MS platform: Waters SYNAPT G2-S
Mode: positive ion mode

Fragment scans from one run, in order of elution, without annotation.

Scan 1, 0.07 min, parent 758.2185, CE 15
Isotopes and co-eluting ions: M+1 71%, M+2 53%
147.0662 <262>
207.0334 <161>
221.0849 <310>
222.0858 <55>
281.0507 <1000>
282.0519 <338>
283.0486 <124>
326.9663 <135>
327.9669 <56>
341.0176 <521>
342.0186 <163>
343.0150 <121>
355.0666 <182>
356.0666 <72>
415.0314 <94>
415.0406 <82>
429.0882 <158>
430.0900 <77>
431.0879 <59>
503.1073 <110>
504.1039 <80>
758.2135 <105>

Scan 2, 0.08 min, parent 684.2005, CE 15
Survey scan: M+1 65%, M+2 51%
147.0660 <353>
207.0320 <363>
221.0849 <336>
222.0849 <84>
225.0411 <102>
266.9990 <350>
281.0465 <120>
281.0517 <243>
324.9848 <151>
341.0178 <1000>
342.0195 <291>
343.0114 <124>
343.0204 <137>
355.0693 <456>
356.0705 <189>
400.9877 <172>
429.0857 <375>
429.0971 <107>
430.0854 <110>
430.0942 <84>
431.0854 <214>
684.2027 <154>

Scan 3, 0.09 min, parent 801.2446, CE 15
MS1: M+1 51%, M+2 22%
135.1207 <586>
194.0724 <414>
299.0232 <414>
375.0814 <638>
375.7589 <604>
385.9912 <811>
406.8849 <604>
446.4291 <604>
497.6003 <604>
498.8345 <517>
518.3730 <604>
570.0698 <896>
578.8423 <621>
635.2174 <483>
636.5938 <845>
670.4216 <431>
689.6794 <552>
698.1225 <1000>
719.5577 <552>
728.6917 <759>
765.6043 <569>
782.2269 <535>

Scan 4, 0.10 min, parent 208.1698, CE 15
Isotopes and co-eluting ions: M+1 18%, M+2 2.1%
122.0612 <42>
135.0678 <37>
138.0923 <70>
154.1259 <54>
162.0912 <237>
163.0950 <49>
163.1024 <59>
165.1144 <80>
176.1061 <285>
177.1062 <34>
177.1115 <42>
177.1179 <72>
178.1219 <603>
179.1234 <65>
179.1575 <37>
192.1382 <889>
192.1432 <288>
193.1392 <99>
193.1464 <621>
194.1390 <63>
194.1496 <76>
208.1693 <1000>

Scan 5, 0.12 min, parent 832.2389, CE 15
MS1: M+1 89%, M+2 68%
147.0661 <302>
207.0310 <256>
221.0843 <764>
222.0870 <74>
266.9979 <308>
269.0018 <65>
281.0486 <514>
281.0558 <378>
282.0504 <324>
283.0480 <93>
295.1000 <95>
326.9673 <151>
341.0176 <476>
342.0190 <83>
355.0692 <1000>
356.0703 <506>
357.0633 <167>
415.0349 <137>
416.0366 <64>
429.0869 <82>
503.1043 <70>
832.2391 <213>

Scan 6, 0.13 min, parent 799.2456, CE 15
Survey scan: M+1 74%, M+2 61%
114.8922 <411>
238.7503 <477>
261.8327 <458>
331.3555 <421>
371.4246 <458>
383.2938 <514>
444.1955 <374>
470.4317 <383>
510.4037 <448>
527.1310 <355>
543.9003 <318>
586.5864 <448>
612.9805 <365>
614.9763 <393>
657.2007 <318>
672.5713 <355>
682.0848 <1000>
693.8594 <888>
714.3474 <580>
721.9317 <411>
739.8177 <720>
788.4805 <365>

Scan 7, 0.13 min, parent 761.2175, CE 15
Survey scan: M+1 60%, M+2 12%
147.0671 <717>
148.0640 <182>
149.0625 <205>
207.0351 <192>
221.0842 <349>
266.9963 <192>
281.0525 <1000>
282.0491 <395>
283.0454 <255>
283.0529 <189>
326.9684 <224>
328.9621 <174>
341.0176 <307>
342.0151 <297>
343.0184 <438>
344.0180 <195>
355.0659 <162>
357.0750 <167>
416.0343 <167>
430.0882 <155>
431.0839 <301>
505.1049 <176>

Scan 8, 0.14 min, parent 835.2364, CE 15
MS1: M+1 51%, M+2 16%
147.0669 <334>
186.2033 <152>
207.0330 <213>
208.0332 <195>
221.0842 <640>
222.0853 <204>
223.0849 <411>
266.9998 <340>
268.9942 <189>
269.9963 <311>
281.0491 <779>
282.0533 <685>
283.0478 <936>
341.0183 <584>
343.0174 <328>
355.0677 <425>
356.0685 <670>
356.0765 <163>
357.0668 <1000>
358.0721 <170>
416.0320 <144>
503.1024 <162>

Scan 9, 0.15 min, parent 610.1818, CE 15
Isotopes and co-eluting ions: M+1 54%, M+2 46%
147.0662 <348>
148.0645 <70>
149.0627 <71>
160.9064 <67>
221.0839 <478>
250.9665 <105>
266.9981 <1000>
267.9975 <126>
268.9966 <172>
281.0482 <380>
281.0550 <128>
282.0564 <91>
285.0117 <157>
355.0688 <948>
356.0693 <374>
357.0612 <93>
357.0676 <242>
384.9527 <114>
399.0061 <84>
400.9832 <138>
401.9768 <78>
416.0372 <67>

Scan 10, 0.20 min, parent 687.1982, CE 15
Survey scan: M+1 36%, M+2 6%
207.0334 <233>
221.0858 <524>
223.0817 <339>
266.9995 <348>
281.0458 <204>
283.0559 <197>
341.0220 <507>
342.0200 <512>
343.0171 <1000>
344.0109 <438>
344.0204 <269>
345.0071 <238>
355.0646 <269>
356.0658 <356>
357.0688 <806>
402.9795 <202>
429.0861 <406>
431.0806 <339>
431.0890 <882>
432.0820 <350>
432.0938 <302>
687.1942 <260>

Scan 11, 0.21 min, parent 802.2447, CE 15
207.0361 <518>
244.7923 <209>
253.2905 <273>
336.6857 <309>
339.2874 <164>
387.0946 <164>
467.7693 <245>
468.6720 <455>
475.0073 <209>
545.3643 <191>
583.5394 <1000>
584.8645 <273>
595.2823 <318>
624.8322 <245>
635.8799 <300>
663.4342 <200>
691.4422 <200>
694.2661 <173>
721.4731 <200>
727.5200 <191>
731.5106 <318>
791.6741 <336>

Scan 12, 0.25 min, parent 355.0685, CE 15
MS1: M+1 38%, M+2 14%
110.1487 <496>
175.9260 <276>
183.1509 <276>
219.9211 <378>
248.7753 <268>
250.9670 <1000>
256.9349 <354>
266.9991 <950>
267.0041 <701>
268.0004 <386>
268.9946 <465>
277.2909 <449>
296.7364 <299>
298.0154 <386>
307.9371 <323>
309.0400 <362>
324.9878 <494>
325.9926 <262>
326.9651 <551>
340.1842 <261>
341.0137 <520>
355.0660 <386>

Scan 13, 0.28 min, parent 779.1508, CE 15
121.9146 <84>
144.0664 <156>
227.8150 <88>
322.7807 <112>
330.6773 <108>
355.0781 <88>
355.9210 <100>
370.1331 <112>
435.4008 <88>
509.4579 <88>
521.4540 <170>
522.4489 <104>
523.1252 <112>
537.4795 <128>
583.0321 <108>
588.3525 <112>
638.8963 <128>
696.7740 <140>
744.3582 <148>
764.6020 <160>
779.1418 <874>
779.1569 <1000>

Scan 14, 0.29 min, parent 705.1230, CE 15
125.1307 <64>
149.0488 <64>
153.1444 <106>
183.1776 <78>
251.1410 <97>
261.8443 <53>
281.0500 <114>
312.8504 <78>
337.3322 <53>
383.1454 <92>
388.3306 <53>
444.2421 <128>
482.8894 <81>
516.4617 <139>
552.3224 <89>
607.2415 <56>
640.3282 <67>
668.0126 <83>
687.6525 <117>
692.3898 <67>
699.2824 <189>
705.1297 <1000>

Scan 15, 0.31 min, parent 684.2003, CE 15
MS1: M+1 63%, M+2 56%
147.0659 <220>
207.0326 <441>
221.0846 <490>
267.0000 <379>
268.0032 <72>
281.0507 <269>
282.0526 <96>
324.9860 <149>
325.9878 <79>
341.0172 <1000>
342.0176 <263>
343.0122 <126>
343.0200 <81>
355.0688 <428>
356.0689 <137>
357.0670 <96>
400.9862 <238>
401.9847 <93>
429.0886 <580>
430.0844 <209>
431.0846 <227>
684.2000 <229>

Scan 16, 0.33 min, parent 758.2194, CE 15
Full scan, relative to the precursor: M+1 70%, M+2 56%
147.0660 <286>
207.0321 <196>
208.0311 <46>
221.0843 <349>
222.0865 <66>
266.9990 <120>
281.0512 <1000>
282.0475 <126>
282.0539 <131>
283.0463 <97>
326.9631 <98>
341.0175 <491>
342.0185 <79>
355.0706 <133>
415.0320 <89>
415.0397 <53>
416.0360 <73>
429.0816 <73>
429.0916 <46>
430.0905 <59>
503.1086 <63>
758.2164 <103>

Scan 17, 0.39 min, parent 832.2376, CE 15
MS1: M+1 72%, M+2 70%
147.0667 <141>
207.0307 <168>
208.0308 <58>
221.0844 <574>
222.0857 <97>
266.9996 <354>
267.9970 <64>
268.9967 <74>
281.0510 <719>
282.0522 <225>
283.0484 <86>
341.0161 <193>
342.0167 <95>
355.0694 <1000>
356.0694 <434>
357.0613 <69>
357.0736 <111>
400.9808 <144>
415.0319 <68>
430.0889 <70>
832.2272 <83>
832.2471 <107>

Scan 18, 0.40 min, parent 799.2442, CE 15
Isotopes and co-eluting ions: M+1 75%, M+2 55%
176.8755 <438>
258.1662 <557>
286.6918 <1000>
295.8238 <457>
353.8050 <471>
380.4276 <671>
414.4117 <529>
468.7445 <457>
523.4713 <552>
536.1805 <500>
553.7252 <729>
565.2247 <471>
606.6263 <557>
640.3385 <457>
662.0742 <657>
699.1624 <614>
712.2693 <486>
757.6989 <486>
765.1603 <457>
772.1006 <600>
772.3819 <500>
794.5002 <957>

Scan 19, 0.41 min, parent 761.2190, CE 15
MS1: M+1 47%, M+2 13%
147.0655 <143>
148.0658 <240>
149.0442 <144>
207.0332 <294>
221.0837 <264>
222.0822 <209>
266.9979 <241>
281.0511 <1000>
282.0508 <732>
283.0499 <560>
328.9622 <211>
341.0174 <217>
342.0133 <164>
343.0157 <381>
344.0145 <163>
355.0670 <210>
357.0656 <151>
416.0429 <129>
431.0817 <232>
432.0842 <172>
505.1047 <145>
761.2219 <163>

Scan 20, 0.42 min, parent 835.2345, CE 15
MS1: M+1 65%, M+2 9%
147.0658 <212>
148.0677 <122>
207.0285 <123>
209.0294 <98>
221.0858 <540>
222.0836 <129>
223.0795 <105>
266.9998 <387>
281.0456 <160>
281.0526 <385>
282.0506 <149>
283.0489 <276>
326.9698 <163>
341.0139 <121>
343.0125 <178>
355.0643 <460>
355.0724 <291>
356.0699 <635>
356.0772 <133>
357.0672 <1000>
358.0718 <183>
835.2300 <133>

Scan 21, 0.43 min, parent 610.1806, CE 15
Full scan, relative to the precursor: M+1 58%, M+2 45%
147.0647 <341>
149.0450 <124>
207.0314 <99>
221.0842 <463>
222.0830 <241>
223.0804 <138>
266.9977 <1000>
267.9926 <68>
268.0001 <93>
269.9980 <83>
281.0496 <699>
282.0522 <128>
283.0477 <85>
324.0080 <72>
326.9689 <104>
355.0695 <863>
356.0679 <321>
357.0650 <244>
400.9838 <535>
401.9853 <81>
415.0388 <132>
428.0594 <66>

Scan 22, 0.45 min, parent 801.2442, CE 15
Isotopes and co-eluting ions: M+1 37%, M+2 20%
139.9859 <1000>
197.9306 <578>
240.1236 <533>
250.1503 <511>
279.7421 <711>
302.8545 <478>
373.6644 <511>
374.0606 <578>
407.4888 <767>
443.1021 <533>
451.0163 <556>
458.0441 <511>
480.0037 <511>
502.1678 <811>
509.5465 <611>
558.8080 <544>
558.9252 <989>
609.8842 <889>
641.5356 <500>
641.6820 <533>
666.9363 <589>
730.6276 <489>

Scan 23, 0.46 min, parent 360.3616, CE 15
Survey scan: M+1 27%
120.0844 <78>
150.0295 <126>
151.0284 <1000>
163.0743 <104>
198.7782 <104>
221.8647 <67>
238.0622 <97>
238.8284 <67>
243.0883 <78>
268.2976 <467>
268.3067 <117>
269.3008 <223>
269.7589 <119>
293.7039 <82>
305.7734 <126>
309.1236 <164>
325.2519 <126>
337.0919 <89>
340.2353 <119>
342.0192 <74>
352.9745 <86>
360.3648 <801>

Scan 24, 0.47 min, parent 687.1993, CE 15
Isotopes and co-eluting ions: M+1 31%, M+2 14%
207.0302 <285>
208.0357 <197>
209.0289 <134>
221.0841 <126>
223.0801 <175>
266.9991 <105>
267.9996 <116>
281.0457 <102>
283.0478 <105>
341.0178 <361>
342.0230 <200>
343.0178 <1000>
344.0194 <162>
356.0707 <135>
358.0702 <175>
430.0814 <112>
430.0920 <157>
431.0763 <183>
431.0916 <295>
432.0867 <197>
433.0856 <122>
687.1985 <141>

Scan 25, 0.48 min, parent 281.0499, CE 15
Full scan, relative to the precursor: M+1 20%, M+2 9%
129.0713 <554>
134.0941 <434>
146.0581 <759>
162.0991 <349>
164.1276 <470>
177.1176 <422>
178.0814 <313>
181.1098 <410>
182.0965 <458>
194.9560 <337>
220.0062 <434>
220.1749 <470>
229.1602 <325>
237.1476 <349>
240.2298 <542>
248.9868 <868>
250.9416 <518>
250.9690 <964>
265.0183 <771>
267.0009 <1000>
267.9980 <554>
281.0529 <398>

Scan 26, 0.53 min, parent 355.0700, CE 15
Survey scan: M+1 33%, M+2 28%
102.1134 <208>
115.0309 <214>
119.1459 <232>
121.9414 <452>
152.1794 <256>
168.1392 <196>
169.9625 <208>
172.8227 <208>
219.2362 <244>
242.7251 <238>
243.7286 <333>
245.2273 <202>
250.9594 <199>
250.9680 <271>
265.8161 <244>
267.0003 <1000>
291.0944 <220>
294.8545 <256>
339.1830 <434>
350.3999 <386>
351.7242 <226>
352.8706 <226>

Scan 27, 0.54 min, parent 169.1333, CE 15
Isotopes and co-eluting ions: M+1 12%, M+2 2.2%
136.1151 <269>
141.0742 <673>
143.0087 <346>
148.0266 <558>
153.0704 <500>
166.1279 <365>
169.1335 <1000>

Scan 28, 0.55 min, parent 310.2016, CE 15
107.0484 <309>
121.0647 <338>
135.1160 <353>
140.1154 <353>
141.0919 <294>
149.0947 <323>
162.9734 <603>
167.0753 <334>
170.9964 <382>
172.1114 <441>
182.0820 <412>
197.1560 <618>
230.1212 <323>
247.1043 <441>
253.9520 <441>
265.0218 <544>
266.0280 <337>
268.9898 <456>
270.9712 <735>
281.0467 <560>
281.0562 <331>
310.1977 <1000>

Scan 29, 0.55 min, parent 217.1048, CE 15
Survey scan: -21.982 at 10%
103.0271 <582>
107.0638 <930>
109.0654 <431>
121.0910 <628>
128.0620 <457>
131.0868 <535>
141.0707 <395>
145.0845 <651>
146.0998 <814>
149.1109 <512>
171.0929 <1000>
178.9986 <349>
179.1068 <698>
193.1382 <558>
201.1385 <512>
202.1221 <768>

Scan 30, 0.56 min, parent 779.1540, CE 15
115.1226 <135>
160.9043 <77>
178.8758 <86>
184.0722 <73>
228.2030 <83>
290.7749 <89>
313.2715 <83>
324.2155 <80>
324.7126 <70>
378.4053 <129>
484.1730 <147>
495.4344 <98>
517.1974 <107>
615.9532 <150>
619.1537 <86>
628.9636 <70>
685.0612 <80>
707.4594 <126>
760.9251 <132>
765.9524 <70>
779.1427 <1000>
779.1647 <321>

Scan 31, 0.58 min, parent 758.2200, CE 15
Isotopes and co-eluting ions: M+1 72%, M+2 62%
147.0662 <203>
149.0441 <89>
207.0314 <206>
221.0843 <351>
222.0859 <73>
267.0031 <53>
281.0510 <1000>
282.0520 <305>
283.0457 <79>
283.0525 <70>
326.9649 <146>
326.9718 <58>
341.0187 <449>
342.0172 <153>
355.0688 <202>
415.0370 <189>
416.0354 <74>
417.0345 <67>
429.0810 <51>
429.0928 <73>
503.1067 <148>
758.2253 <84>

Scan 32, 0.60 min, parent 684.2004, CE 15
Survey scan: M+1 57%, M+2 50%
147.0662 <155>
207.0325 <379>
208.0330 <69>
209.0280 <70>
221.0852 <426>
266.9976 <214>
281.0521 <302>
282.0510 <96>
324.9878 <171>
326.9800 <77>
341.0171 <1000>
342.0192 <333>
343.0160 <104>
355.0610 <99>
355.0688 <250>
355.0748 <123>
356.0719 <96>
429.0857 <321>
430.0824 <92>
430.0898 <149>
431.0841 <124>
684.2014 <120>

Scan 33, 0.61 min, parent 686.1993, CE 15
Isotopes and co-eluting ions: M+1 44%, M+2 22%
147.0666 <312>
149.0474 <205>
207.0314 <418>
208.0363 <252>
221.0853 <622>
222.0867 <375>
223.0882 <177>
266.9981 <367>
281.0500 <402>
282.0530 <214>
283.0508 <182>
341.0178 <597>
342.0198 <704>
343.0153 <1000>
355.0652 <408>
356.0703 <420>
357.0685 <194>
402.9871 <179>
429.0884 <418>
430.0777 <224>
431.0852 <603>
686.2014 <194>

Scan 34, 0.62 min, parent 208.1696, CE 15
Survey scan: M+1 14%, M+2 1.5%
118.0665 <41>
121.0775 <43>
134.0992 <37>
149.0677 <64>
151.1001 <40>
152.1043 <38>
154.1227 <44>
154.1479 <39>
162.0932 <167>
163.0966 <79>
176.1087 <388>
177.1157 <196>
177.1196 <80>
178.1221 <445>
179.1294 <47>
192.1376 <1000>
193.1392 <63>
193.1467 <330>
193.1664 <51>
193.1748 <47>
194.1482 <68>
208.1692 <746>

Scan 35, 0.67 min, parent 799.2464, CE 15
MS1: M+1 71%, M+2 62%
112.8963 <878>
127.0531 <512>
133.0976 <708>
176.8721 <463>
204.1467 <488>
238.9736 <512>
257.2718 <927>
272.8114 <610>
276.1277 <634>
283.2579 <488>
341.0278 <708>
382.7854 <756>
423.2294 <854>
438.7220 <463>
500.1580 <756>
521.4545 <805>
523.8915 <488>
635.6084 <488>
672.3706 <463>
699.6678 <829>
778.0697 <659>
781.9396 <1000>

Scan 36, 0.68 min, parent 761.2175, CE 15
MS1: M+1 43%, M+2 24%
147.0674 <528>
149.0450 <144>
207.0320 <230>
221.0848 <500>
223.0624 <99>
223.0830 <173>
265.0186 <122>
267.0006 <140>
281.0513 <1000>
282.0498 <398>
283.0460 <345>
283.0534 <242>
327.9647 <147>
341.0157 <354>
342.0139 <186>
343.0159 <500>
355.0667 <93>
357.0647 <114>
416.0432 <93>
417.0335 <254>
661.2018 <114>
761.2230 <302>

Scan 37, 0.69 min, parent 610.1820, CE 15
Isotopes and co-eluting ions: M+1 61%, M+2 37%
147.0656 <146>
149.0625 <90>
207.0289 <73>
221.0851 <588>
222.0824 <79>
223.0812 <78>
266.9991 <500>
267.0046 <165>
267.9978 <116>
268.9989 <169>
281.0490 <216>
281.0553 <157>
282.0511 <207>
283.0457 <154>
285.0072 <76>
326.9622 <151>
355.0696 <1000>
356.0667 <603>
357.0669 <199>
400.9821 <253>
401.9858 <74>
610.1810 <162>

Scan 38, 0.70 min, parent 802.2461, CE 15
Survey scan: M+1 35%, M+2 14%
116.8908 <328>
121.0992 <448>
154.1251 <1000>
205.1214 <328>
278.0377 <466>
283.0564 <466>
317.2028 <483>
341.0187 <672>
368.7742 <845>
411.0434 <328>
454.8455 <328>
465.6510 <328>
466.0195 <535>
499.1612 <448>
533.4666 <362>
578.5661 <396>
587.3541 <379>
703.3987 <483>
725.3856 <396>
745.1161 <483>
756.5422 <396>
786.6339 <362>

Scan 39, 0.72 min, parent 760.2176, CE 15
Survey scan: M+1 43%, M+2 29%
147.0655 <208>
207.0316 <310>
208.0308 <159>
221.0853 <320>
222.0864 <171>
281.0511 <1000>
282.0505 <573>
283.0479 <569>
284.0455 <147>
326.9662 <215>
341.0156 <291>
342.0175 <186>
343.0129 <172>
343.0200 <192>
355.0695 <169>
356.0717 <195>
416.0401 <154>
417.0363 <164>
429.0880 <181>
430.0885 <167>
537.8420 <187>
760.2185 <291>

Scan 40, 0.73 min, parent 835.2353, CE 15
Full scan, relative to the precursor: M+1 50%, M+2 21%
147.0650 <216>
148.0627 <130>
207.0295 <200>
221.0848 <516>
223.0848 <213>
267.0004 <162>
267.9961 <212>
281.0515 <889>
282.0464 <331>
282.0533 <250>
283.0462 <223>
284.0535 <174>
326.9602 <182>
341.0123 <247>
343.0179 <185>
355.0682 <1000>
356.0689 <491>
357.0674 <799>
358.0656 <142>
358.0759 <130>
416.0333 <137>
835.2436 <243>

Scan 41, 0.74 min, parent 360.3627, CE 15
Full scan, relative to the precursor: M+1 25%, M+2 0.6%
105.9878 <37>
119.0850 <35>
120.0882 <47>
149.0263 <71>
183.0925 <49>
222.9322 <170>
226.1384 <32>
232.1446 <65>
268.3002 <856>
274.2119 <32>
285.9392 <45>
291.3485 <45>
313.1968 <32>
315.2590 <43>
327.7393 <49>
327.9649 <136>
328.9630 <32>
330.9711 <77>
332.0939 <47>
343.0194 <45>
356.7051 <32>
360.3610 <1000>

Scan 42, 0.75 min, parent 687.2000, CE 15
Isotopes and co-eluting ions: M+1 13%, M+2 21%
147.0660 <370>
207.0330 <240>
221.0800 <195>
221.0871 <140>
223.0786 <170>
267.0014 <148>
281.0516 <249>
282.0515 <207>
283.0495 <158>
341.0215 <425>
342.0174 <748>
343.0156 <1000>
344.0217 <142>
356.0656 <182>
357.0687 <341>
400.9861 <137>
402.9850 <362>
430.0861 <172>
431.0801 <261>
431.0903 <317>
432.0862 <304>
477.0101 <132>

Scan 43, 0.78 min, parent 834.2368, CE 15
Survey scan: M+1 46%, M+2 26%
147.0648 <168>
207.0402 <131>
209.0296 <103>
221.0823 <280>
221.0870 <271>
222.0854 <142>
263.0986 <155>
266.9989 <433>
267.9991 <259>
281.0510 <732>
282.0508 <564>
283.0464 <182>
283.0557 <115>
326.9690 <108>
341.0197 <440>
342.0155 <154>
355.0709 <1000>
356.0640 <299>
356.0724 <618>
357.0650 <482>
357.0770 <189>
834.2285 <348>

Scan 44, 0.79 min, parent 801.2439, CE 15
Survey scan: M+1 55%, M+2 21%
178.1312 <1000>
250.1740 <331>
255.2283 <231>
281.0552 <385>
286.9860 <308>
295.2277 <377>
430.3723 <331>
441.4229 <315>
458.5363 <423>
470.6734 <215>
500.1011 <261>
519.3692 <261>
575.4969 <223>
629.3165 <377>
638.1539 <308>
638.2229 <246>
668.1487 <231>
668.6625 <300>
682.4312 <539>
766.5843 <223>
786.3976 <246>
794.4130 <331>

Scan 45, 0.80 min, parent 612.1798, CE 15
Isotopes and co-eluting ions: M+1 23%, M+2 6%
149.0440 <55>
221.0837 <204>
222.0877 <119>
223.0883 <39>
266.9975 <135>
268.0002 <143>
268.9935 <110>
269.0048 <38>
281.0195 <46>
281.0536 <137>
282.0477 <50>
283.0455 <67>
290.2166 <1000>
290.2407 <42>
290.2868 <44>
355.0676 <161>
356.0725 <247>
357.0618 <81>
358.0721 <50>
402.9839 <68>
416.0346 <48>
417.0405 <58>

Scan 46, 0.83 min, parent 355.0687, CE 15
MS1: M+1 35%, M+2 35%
134.9913 <549>
178.9138 <328>
186.9930 <590>
192.9809 <328>
198.1336 <246>
209.0387 <213>
217.1928 <287>
241.1935 <295>
248.2785 <188>
250.9630 <777>
251.9671 <213>
266.9935 <323>
267.0053 <537>
268.0017 <320>
268.9941 <302>
269.0085 <246>
283.1801 <402>
294.9403 <271>
324.9835 <1000>
326.9634 <541>
327.0019 <664>
340.1836 <221>

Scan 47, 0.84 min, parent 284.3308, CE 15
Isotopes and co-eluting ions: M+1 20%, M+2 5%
123.1147 <49>
124.0369 <30>
150.0910 <39>
170.1218 <26>
178.9706 <46>
187.9244 <35>
201.0732 <62>
202.1254 <51>
207.0579 <58>
222.9356 <25>
246.1795 <44>
250.9627 <35>
250.9712 <83>
251.0827 <33>
252.9635 <44>
267.0017 <32>
268.1712 <49>
268.9732 <79>
269.1196 <26>
269.9741 <44>
284.3318 <1000>

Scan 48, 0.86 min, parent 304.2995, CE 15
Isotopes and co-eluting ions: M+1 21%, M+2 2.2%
111.0825 <80>
128.8485 <76>
158.0831 <56>
164.9884 <66>
178.9620 <92>
179.0997 <70>
207.1491 <63>
212.2380 <944>
213.2387 <223>
224.1257 <66>
228.0450 <61>
236.0130 <93>
240.9682 <71>
243.7503 <100>
259.0793 <66>
262.1742 <58>
265.0212 <106>
277.0058 <65>
283.0574 <91>
288.1627 <70>
288.3401 <75>
304.2987 <1000>

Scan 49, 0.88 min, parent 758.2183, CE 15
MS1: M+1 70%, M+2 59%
147.0661 <302>
149.0442 <62>
207.0318 <225>
221.0846 <256>
266.9995 <121>
281.0507 <1000>
282.0494 <140>
283.0487 <190>
324.9847 <111>
326.9655 <139>
327.9644 <66>
341.0177 <461>
342.0170 <122>
355.0682 <190>
415.0366 <129>
416.0350 <92>
429.0823 <63>
429.0888 <116>
503.0997 <88>
504.1109 <70>
505.1022 <72>
758.2215 <117>

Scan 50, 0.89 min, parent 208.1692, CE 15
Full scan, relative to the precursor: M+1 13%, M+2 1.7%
122.0589 <43>
123.0680 <31>
123.0923 <28>
133.0788 <41>
136.0767 <48>
148.0718 <27>
149.0822 <29>
149.0858 <41>
162.0873 <26>
162.0929 <46>
163.0988 <86>
165.1176 <26>
176.1057 <155>
177.1091 <28>
177.1161 <73>
178.0651 <30>
178.1225 <275>
192.1383 <643>
193.1383 <91>
193.1472 <314>
194.1478 <35>
208.1698 <1000>

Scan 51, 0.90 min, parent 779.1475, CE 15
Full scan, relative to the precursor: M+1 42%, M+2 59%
100.0960 <71>
118.1603 <51>
121.1029 <47>
145.0970 <75>
176.8737 <64>
344.0238 <87>
356.6918 <42>
358.0686 <40>
387.0239 <71>
419.8007 <73>
483.4280 <78>
497.3610 <44>
507.3833 <45>
509.4530 <46>
532.3264 <42>
612.3957 <53>
643.2841 <42>
655.3470 <80>
659.9603 <75>
711.6734 <51>
765.4863 <55>
779.1442 <1000>

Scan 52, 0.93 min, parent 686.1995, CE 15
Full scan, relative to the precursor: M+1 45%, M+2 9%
147.0660 <374>
148.0634 <153>
149.0449 <181>
207.0319 <511>
221.0824 <492>
222.0854 <385>
223.0823 <259>
266.9986 <363>
267.9962 <175>
281.0523 <507>
341.0179 <1000>
342.0196 <730>
343.0161 <590>
343.0222 <279>
355.0687 <416>
356.0669 <339>
357.0639 <217>
429.0960 <179>
430.0895 <340>
431.0837 <278>
432.0860 <166>
686.2037 <157>

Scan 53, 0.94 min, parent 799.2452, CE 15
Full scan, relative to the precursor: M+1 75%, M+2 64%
112.8987 <898>
138.0429 <817>
154.1193 <1000>
184.0691 <898>
191.1775 <633>
221.7474 <469>
375.2860 <939>
387.0991 <653>
435.2411 <877>
475.0024 <980>
574.8388 <510>
580.5388 <633>
581.9651 <633>
588.6071 <715>
591.5432 <776>
723.4466 <551>
737.9688 <857>
768.4429 <531>
769.2125 <715>
771.4507 <592>
773.6487 <572>
778.0329 <572>

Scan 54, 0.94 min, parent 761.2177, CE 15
147.0656 <312>
207.0314 <142>
209.0348 <139>
221.0847 <453>
281.0515 <1000>
282.0508 <463>
283.0449 <221>
283.0535 <149>
284.0488 <170>
326.9664 <161>
328.9664 <199>
341.0156 <297>
343.0107 <240>
344.0110 <135>
357.0676 <108>
415.0318 <118>
417.0352 <158>
430.0838 <131>
431.0866 <112>
505.1064 <108>
538.6938 <124>
761.2137 <119>

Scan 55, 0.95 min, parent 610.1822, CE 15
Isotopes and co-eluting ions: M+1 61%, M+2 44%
147.0652 <300>
221.0844 <430>
222.0882 <64>
266.9954 <280>
267.0009 <261>
267.9976 <197>
268.9800 <62>
268.9966 <181>
281.0511 <437>
281.0597 <69>
282.0558 <112>
283.0470 <84>
326.9619 <74>
355.0691 <1000>
356.0680 <218>
356.0772 <164>
357.0682 <264>
384.9558 <102>
400.9866 <122>
415.0350 <88>
499.2424 <63>
610.1804 <100>

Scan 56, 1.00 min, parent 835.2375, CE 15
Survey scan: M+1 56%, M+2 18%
147.0647 <155>
207.0335 <178>
221.0826 <439>
222.0818 <143>
223.0811 <141>
266.9928 <187>
267.0006 <432>
267.9998 <214>
268.9942 <246>
281.0504 <831>
282.0475 <381>
282.0525 <207>
283.0489 <470>
326.9625 <237>
341.0157 <395>
343.0172 <253>
355.0697 <1000>
356.0651 <290>
357.0648 <471>
358.0695 <175>
415.0388 <293>
835.2336 <172>

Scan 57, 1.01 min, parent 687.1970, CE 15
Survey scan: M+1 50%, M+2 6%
147.0639 <200>
209.0290 <244>
222.0863 <276>
265.0184 <246>
266.9979 <335>
267.9967 <195>
268.9987 <256>
281.0521 <175>
341.0194 <644>
342.0181 <1000>
343.0127 <770>
344.0188 <365>
345.0117 <168>
345.0237 <179>
355.0698 <254>
358.0641 <165>
429.0891 <185>
430.0918 <254>
431.0830 <493>
432.0913 <200>
468.7025 <187>
687.1951 <189>

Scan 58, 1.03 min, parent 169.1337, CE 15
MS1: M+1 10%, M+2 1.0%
142.0716 <396>
154.0750 <1000>

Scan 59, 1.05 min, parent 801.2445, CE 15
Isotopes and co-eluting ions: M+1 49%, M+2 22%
140.0771 <510>
166.0585 <439>
181.9549 <500>
262.2564 <459>
264.7494 <612>
317.2000 <714>
369.3211 <469>
397.0522 <653>
403.2702 <469>
444.6794 <704>
455.7950 <490>
470.4494 <449>
581.5347 <551>
610.9627 <521>
656.5444 <449>
693.3284 <592>
706.0831 <653>
720.2570 <561>
751.1812 <479>
787.0657 <765>
798.1783 <1000>
798.6111 <479>

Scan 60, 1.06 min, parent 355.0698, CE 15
149.1345 <154>
187.1147 <137>
206.9917 <154>
215.1534 <179>
233.1609 <149>
250.9657 <1000>
266.1168 <169>
266.9999 <344>
268.0002 <472>
268.9951 <144>
269.0485 <118>
295.2863 <251>
299.1166 <149>
322.9713 <138>
324.9842 <261>
325.9847 <220>
326.9860 <385>
328.0016 <251>
328.7842 <185>
341.0192 <215>
342.0239 <374>
342.1283 <272>
